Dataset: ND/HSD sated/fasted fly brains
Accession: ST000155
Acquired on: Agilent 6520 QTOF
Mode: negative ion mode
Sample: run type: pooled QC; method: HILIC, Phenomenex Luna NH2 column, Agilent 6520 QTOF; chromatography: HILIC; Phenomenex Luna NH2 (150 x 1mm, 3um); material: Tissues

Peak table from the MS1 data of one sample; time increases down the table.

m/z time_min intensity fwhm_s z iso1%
1000.274 12.11 1.1e3 20 - -
998.277 12.11 9.1e2 16 1 78
422.753 12.11 9.0e2 22 - -
826.412 12.11 8.3e2 11 1 74
684.524 12.11 8.1e2 14 - -
797.448 12.11 7.6e2 17 - -
858.386 12.11 7.1e2 18 - -
556.632 12.13 2.4e3 20 - -
970.298 12.13 2.2e3 28 - -
677.535 12.13 1.4e3 17 - -
787.489 12.13 1.3e3 17 - -
789.484 12.13 1.3e3 21 - -
824.417 12.13 1.3e3 17 - -
732.492 12.13 1.3e3 14 - -
766.464 12.13 1.2e3 10 1 77
765.465 12.13 1.2e3 18 - -
614.589 12.13 1.2e3 13 - -
974.292 12.13 1.0e3 29 - -
598.619 12.13 1.0e3 7 - -
647.557 12.13 9.5e2 18 - -
1088.204 12.13 9.1e2 27 - -
276.978 12.13 9.1e2 8 - -
814.398 12.13 8.8e2 6 - -
458.688 12.13 7.9e2 14 - -
942.324 12.13 7.8e2 10 - -
542.285 12.13 7.6e2 8 - -
1118.185 12.13 7.2e2 8 - -
651.549 12.13 7.2e2 6 - -
1144.158 12.13 6.8e2 20 - -
854.394 12.15 1.9e3 20 1 43
508.661 12.15 1.5e3 14 - -
649.556 12.15 1.3e3 17 - -
881.372 12.15 1.2e3 19 - -
740.483 12.15 1.2e3 18 - -
808.417 12.15 1.2e3 18 - -
802.421 12.15 1.1e3 7 - -
966.304 12.15 1.1e3 27 1 61
390.752 12.15 1.0e3 13 - -
823.420 12.15 9.4e2 17 - -
617.583 12.15 9.0e2 18 - -
1146.157 12.15 8.9e2 15 - -
1024.259 12.15 8.8e2 30 - -
626.573 12.15 7.9e2 6 - -
591.598 12.15 7.2e2 9 - -
848.406 12.15 6.7e2 17 - -
1028.253 12.16 1.9e3 28 1 29
1026.255 12.16 1.7e3 28 - -
1032.246 12.16 1.2e3 28 - -
850.384 12.18 1.0e3 17 - -
1058.226 12.18 8.6e2 19 - -
971.298 12.18 8.6e2 17 - -
1086.208 12.18 8.1e2 21 - -
1002.272 12.18 6.7e2 19 - -
918.329 12.18 6.6e2 20 - -
800.431 12.20 2.4e3 19 - -
734.490 12.20 2.3e3 21 - -
674.537 12.20 2.1e3 15 1 29
968.300 12.20 1.8e3 29 1 51
914.339 12.20 1.3e3 26 - -
516.644 12.20 1.1e3 13 - -
574.599 12.20 1.1e3 17 - -
763.467 12.20 9.1e2 14 - -
853.388 12.20 8.8e2 9 - -
600.238 12.20 8.7e2 8 - -
589.605 12.20 8.1e2 15 - -
697.490 12.20 7.6e2 7 - -
132.961 12.20 7.5e2 25 - -
212.882 12.21 2.3e3 20 - -
382.762 12.21 2.2e3 18 - -
814.408 12.21 1.2e3 15 - -
737.465 12.21 9.2e2 16 - -
578.257 12.21 7.5e2 11 - -
913.344 12.21 7.5e2 22 - -
247.083 12.23 2.0e3 17 - -
682.524 12.23 1.7e3 15 - -
679.530 12.23 9.6e2 13 - -
345.053 12.23 9.4e2 5 - -
916.338 12.23 8.4e2 27 - -
576.596 12.25 1.9e3 11 - -
578.594 12.25 1.4e3 14 - -
812.410 12.25 1.4e3 15 - -
518.642 12.25 1.3e3 14 - -
332.959 12.25 1.2e3 11 - -
331.963 12.25 9.2e2 15 - -
332.794 12.25 8.4e2 11 - -
210.974 12.25 8.1e2 15 - -
284.817 12.25 7.2e2 14 - -
860.375 12.26 6.9e2 17 - -
738.461 12.30 2.3e3 12 - -
766.442 12.30 1.2e3 11 - -
787.467 12.30 1.0e3 12 - -
320.970 12.30 7.1e2 6 - -
800.413 12.31 2.1e3 12 - -
854.378 12.31 1.5e3 12 - -
852.381 12.31 1.4e3 13 - -
574.566 12.31 1.4e3 12 - -
614.554 12.31 1.1e3 11 - -
462.642 12.31 1.1e3 11 - -
795.433 12.31 1.0e3 12 - -
636.517 12.31 8.4e2 10 - -
634.522 12.31 7.3e2 12 - -
797.421 12.31 7.3e2 12 - -
790.427 12.33 2.3e3 12 - -
508.623 12.33 1.5e3 12 - -
516.608 12.33 1.3e3 12 - -
808.399 12.33 1.2e3 13 - -
856.371 12.33 1.1e3 8 - -
590.571 12.33 7.8e2 10 - -
626.536 12.33 7.6e2 10 - -
261.055 12.33 7.3e2 11 - -
1146.171 12.33 6.9e2 12 - -
518.251 12.35 2.0e3 9 - -
812.391 12.35 1.5e3 12 - -
518.605 12.35 1.4e3 12 - -
682.499 12.35 1.2e3 12 - -
286.912 12.35 1.1e3 11 - -
802.412 12.35 9.9e2 12 - -
883.351 12.35 7.9e2 6 - -
858.371 12.35 7.3e2 11 - -
735.464 12.35 7.1e2 8 - -
212.838 12.36 2.3e3 14 - -
578.560 12.36 1.9e3 11 - -
312.908 12.36 1.7e3 12 - -
1034.990 12.36 1.7e3 62 - -
274.792 12.36 1.1e3 11 - -
284.773 12.36 1.1e3 12 - -
679.507 12.36 1.0e3 10 - -
853.382 12.36 7.4e2 11 - -
336.898 12.36 7.3e2 9 - -
268.948 12.36 7.1e2 11 - -
460.645 12.38 1.2e3 12 - -
314.902 12.38 1.1e3 5 - -
646.530 12.38 7.4e2 10 - -
214.835 12.38 6.7e2 11 - -
208.933 12.40 2.2e3 14 - -
232.924 12.40 2.1e3 9 - -
96.922 12.40 1.8e3 14 - -
810.395 12.40 1.7e3 12 - -
520.602 12.40 1.3e3 12 - -
740.458 12.40 1.1e3 11 - -
450.663 12.40 1.0e3 11 - -
286.771 12.40 7.0e2 12 - -
247.040 12.41 2.2e3 12 - -
458.650 12.41 9.0e2 10 - -
822.397 12.41 8.3e2 11 - -
694.476 12.41 7.7e2 9 - -
282.777 12.41 6.7e2 6 - -
650.524 12.43 1.4e3 11 - -
332.915 12.43 1.3e3 12 - -
814.391 12.43 1.2e3 12 - -
249.034 12.43 1.0e3 9 - -
132.920 12.43 8.2e2 14 - -
329.923 12.43 7.5e2 12 - -
692.480 12.43 6.7e2 12 - -
248.837 12.45 1.6e3 10 - -
283.262 12.45 1.3e3 14 - -
313.909 12.45 7.2e2 7 - -
146.982 12.45 6.8e2 10 - -
368.750 12.45 6.8e2 5 - -
424.709 12.46 1.4e3 5 - -
426.706 12.46 1.3e3 5 - -
157.122 12.46 1.2e3 14 - -
958.974 12.46 1.2e3 35 - -
212.020 12.46 1.1e3 14 - -
308.794 12.46 1.0e3 6 - -
724.505 12.46 7.1e2 7 - -
234.928 12.48 9.1e2 10 - -
710.975 12.50 1.1e3 9 - -
340.976 12.51 1.3e3 7 - -
364.853 12.51 1.2e3 10 - -
283.019 12.51 1.2e3 10 - -
176.087 12.51 1.0e3 10 - -
478.771 12.51 9.5e2 10 - -
710.500 12.51 8.2e2 11 - -
436.924 12.51 7.4e2 9 - -
249.017 12.53 2.4e3 10 - -
444.940 12.53 2.2e3 8 - -
198.935 12.53 2.1e3 10 - -
200.932 12.53 1.9e3 10 - -
296.969 12.53 1.9e3 10 - -
706.014 12.53 1.8e3 10 - -
420.978 12.53 1.6e3 10 - -
410.945 12.53 1.4e3 5 - -
298.966 12.53 1.3e3 5 - -
338.897 12.53 1.2e3 10 - -
224.977 12.53 1.2e3 8 - -
340.893 12.53 1.1e3 10 - -
296.888 12.53 1.1e3 6 - -
462.802 12.53 1.1e3 5 - -
259.027 12.53 9.0e2 8 - -
240.927 12.53 8.8e2 10 - -
470.065 12.53 8.7e2 8 - -
586.878 12.53 7.3e2 6 - -
199.015 12.55 2.1e3 10 - -
526.936 12.55 1.6e3 10 - -
282.937 12.55 1.5e3 10 - -
402.935 12.55 1.4e3 10 - -
520.760 12.55 1.0e3 10 - -
502.974 12.55 9.9e2 8 - -
470.893 12.55 8.2e2 8 - -
402.849 12.55 8.2e2 10 - -
522.759 12.55 6.9e2 8 - -
598.982 12.55 6.7e2 7 - -
388.980 12.56 1.9e3 7 - -
127.041 12.56 1.7e3 10 - -
550.978 12.56 1.7e3 10 - -
551.062 12.56 1.7e3 10 - -
262.974 12.56 1.5e3 10 - -
323.011 12.56 1.4e3 10 - -
157.164 12.56 1.3e3 10 - -
422.887 12.56 1.2e3 7 - -
468.895 12.56 1.1e3 8 - -
590.976 12.56 1.0e3 6 - -
608.934 12.56 1.0e3 7 - -
224.068 12.56 8.7e2 10 - -
285.144 12.56 7.4e2 8 - -
480.989 12.56 7.3e2 8 - -
542.927 12.58 6.6e2 8 - -
444.979 12.60 2.3e3 17 - -
574.989 12.60 2.2e3 6 - -
388.939 12.60 2.1e3 17 - -
364.893 12.60 1.8e3 17 - -
402.893 12.60 1.5e3 12 - -
200.888 12.60 1.4e3 16 - -
282.893 12.60 1.3e3 19 - -
526.979 12.60 1.2e3 16 - -
240.880 12.60 1.2e3 6 - -
340.930 12.60 1.1e3 7 - -
586.691 12.60 9.0e2 7 - -
420.775 12.60 8.6e2 15 - -
416.754 12.60 6.8e2 6 - -
444.811 12.60 6.6e2 6 - -
575.022 12.61 2.1e3 10 - -
238.929 12.61 1.7e3 10 - -
362.857 12.61 1.5e3 10 - -
527.017 12.61 1.2e3 10 - -
270.985 12.61 1.1e3 8 - -
405.012 12.61 9.2e2 10 - -
239.010 12.61 8.6e2 10 - -
657.019 12.61 8.0e2 7 - -
264.969 12.61 7.8e2 8 - -
255.005 12.61 7.4e2 8 - -
288.945 12.61 6.6e2 10 - -
608.814 12.61 6.6e2 13 - -
304.857 12.63 1.6e3 26 - -
306.026 12.63 1.4e3 27 - -
248.894 12.63 6.7e2 6 - -
198.892 12.66 2.2e3 17 - -
426.938 12.66 2.0e3 24 - -
127.001 12.66 1.7e3 30 - -
143.021 12.66 1.2e3 27 - -
468.861 12.66 1.0e3 14 - -
462.768 12.66 1.0e3 7 - -
428.927 12.66 8.8e2 11 - -
404.968 12.66 8.6e2 7 - -
340.849 12.66 7.0e2 7 - -
362.815 12.68 1.2e3 17 - -
468.782 12.68 1.1e3 23 - -
460.932 12.68 8.7e2 10 - -
227.201 12.68 7.9e2 7 - -
322.887 12.68 6.7e2 6 - -
364.973 12.70 1.4e3 11 - -
368.895 12.70 1.0e3 15 - -
450.899 12.70 8.6e2 9 - -
276.941 12.70 7.4e2 6 - -
484.937 12.73 1.1e3 6 - -
484.979 12.75 1.2e3 16 - -
283.263 12.75 1.2e3 32 - -
238.964 12.75 9.4e2 12 - -
410.901 12.76 1.8e3 21 - -
566.902 12.76 8.1e2 8 - -
426.852 12.76 7.6e2 7 - -
230.919 12.76 7.1e2 8 - -
598.845 12.76 6.9e2 8 - -
509.015 12.78 1.4e3 20 - -
410.821 12.78 1.1e3 33 - -
358.943 12.78 1.0e3 10 - -
344.853 12.78 8.9e2 14 - -
412.816 12.78 7.8e2 12 - -
493.985 12.78 7.3e2 14 - -
262.931 12.83 2.0e3 7 - -
574.990 12.83 1.8e3 27 - -
129.042 12.83 1.5e3 16 - -
207.976 12.83 1.1e3 13 - -
428.934 12.83 9.0e2 16 - -
187.990 12.83 8.7e2 13 - -
340.988 12.85 1.6e3 41 - -
279.060 12.85 1.3e3 12 - -
314.024 12.85 1.2e3 11 - -
232.020 12.85 1.2e3 17 - -
691.975 12.85 1.0e3 24 - -
328.899 12.86 1.6e3 46 - -
232.922 12.86 1.4e3 10 - -
386.855 12.86 1.0e3 8 - -
112.985 12.86 9.4e2 21 - -
320.896 12.86 9.0e2 7 - -
412.899 12.86 8.7e2 20 - -
492.819 12.86 7.2e2 19 - -
516.785 12.86 7.1e2 14 - -
807.990 12.86 7.0e2 28 - -
322.967 12.90 8.9e2 17 - -
614.973 12.90 8.6e2 9 - -
255.980 12.90 7.4e2 13 - -
292.042 12.90 6.9e2 9 - -
246.898 12.91 2.2e3 60 - -
532.977 12.91 2.0e3 36 1 17
224.933 12.91 7.5e2 11 - -
344.940 12.93 2.0e3 9 - -
183.005 12.93 1.3e3 28 - -
180.925 12.93 9.7e2 8 - -
450.822 12.93 8.2e2 10 - -
422.990 12.93 7.9e2 20 - -
224.022 12.93 7.4e2 35 - -
352.860 12.95 2.3e3 61 - -
354.857 12.95 9.6e2 20 - -
60.018 12.95 7.6e2 25 - -
288.895 12.96 9.4e2 6 - -
388.026 12.96 8.6e2 21 - -
416.897 12.96 7.4e2 9 - -
516.949 12.98 1.7e3 39 - -
462.930 12.98 6.7e2 9 - -
590.954 13.00 8.6e2 8 - -
594.794 13.00 8.3e2 13 - -
346.929 13.00 8.0e2 17 - -
474.938 13.01 1.0e3 27 - -
384.949 13.01 9.9e2 45 - -
540.826 13.01 7.8e2 18 - -
227.201 13.01 7.7e2 17 - -
264.925 13.01 6.8e2 20 - -
458.827 13.03 8.1e2 30 - -
512.831 13.03 7.1e2 19 - -
466.950 13.05 9.0e2 31 - -
440.869 13.05 7.5e2 15 - -
556.933 13.05 7.0e2 13 - -
143.022 13.08 9.7e2 14 - -
458.902 13.08 8.7e2 14 - -
358.943 13.10 1.4e3 27 - -
392.936 13.11 1.5e3 17 - -
227.200 13.11 8.4e2 53 - -
598.947 13.11 8.4e2 13 - -
427.016 13.13 2.0e3 6 - -
258.985 13.13 1.9e3 46 - -
426.949 13.13 1.4e3 8 - -
376.905 13.13 1.3e3 41 - -
434.857 13.13 1.1e3 33 - -
257.043 13.13 8.1e2 17 - -
176.044 13.16 1.7e3 124 - -
99.006 13.16 1.2e3 66 - -
442.985 13.16 7.2e2 13 - -
392.857 13.18 1.2e3 47 - -
329.986 13.18 1.1e3 17 - -
534.809 13.18 7.4e2 21 - -
458.907 13.20 7.6e2 17 - -
400.867 13.21 1.8e3 51 - -
326.909 13.21 6.7e2 33 - -
310.928 13.23 1.8e3 11 - -
450.827 13.23 7.5e2 35 - -
310.933 13.25 2.1e3 25 - -
94.981 13.25 1.5e3 35 - -
262.945 13.25 1.4e3 11 - -
155.063 13.26 8.5e2 17 - -
506.831 13.26 7.9e2 6 - -
248.972 13.28 2.4e3 155 - -
230.925 13.28 9.4e2 14 - -
220.946 13.28 7.1e2 19 - -
255.233 13.30 2.2e3 296 - -
286.902 13.30 1.6e3 44 - -
302.948 13.30 1.3e3 50 - -
254.903 13.30 6.8e2 6 - -
532.968 13.31 6.7e2 7 - -
174.951 13.31 6.6e2 11 - -
164.970 13.33 1.1e3 15 - -
534.815 13.33 7.7e2 17 - -
164.974 13.35 1.5e3 46 - -
143.107 13.35 9.7e2 66 - -
456.837 13.35 8.7e2 21 - -
193.053 13.35 8.0e2 59 - -
416.839 13.35 7.0e2 8 - -
233.042 13.35 6.6e2 20 - -
336.960 13.36 6.6e2 8 - -
276.942 13.40 1.7e3 73 - -
180.946 13.40 1.1e3 12 - -
257.046 13.40 8.5e2 59 - -
254.958 13.41 2.1e3 25 - -
286.905 13.41 1.6e3 24 - -
384.859 13.41 7.2e2 6 - -
228.931 13.43 2.4e3 65 - -
334.896 13.43 1.9e3 54 - -
156.988 13.43 9.7e2 29 - -
183.005 13.45 8.2e2 29 - -
440.864 13.45 7.2e2 24 - -
258.986 13.46 1.5e3 27 - -
238.957 13.46 1.2e3 15 - -
358.941 13.48 1.1e3 5 - -
354.856 13.48 9.6e2 35 - -
178.979 13.48 9.3e2 28 - -
344.864 13.51 7.4e2 24 - -
262.949 13.53 1.4e3 23 - -
141.124 13.53 1.1e3 31 - -
288.898 13.53 7.3e2 8 - -
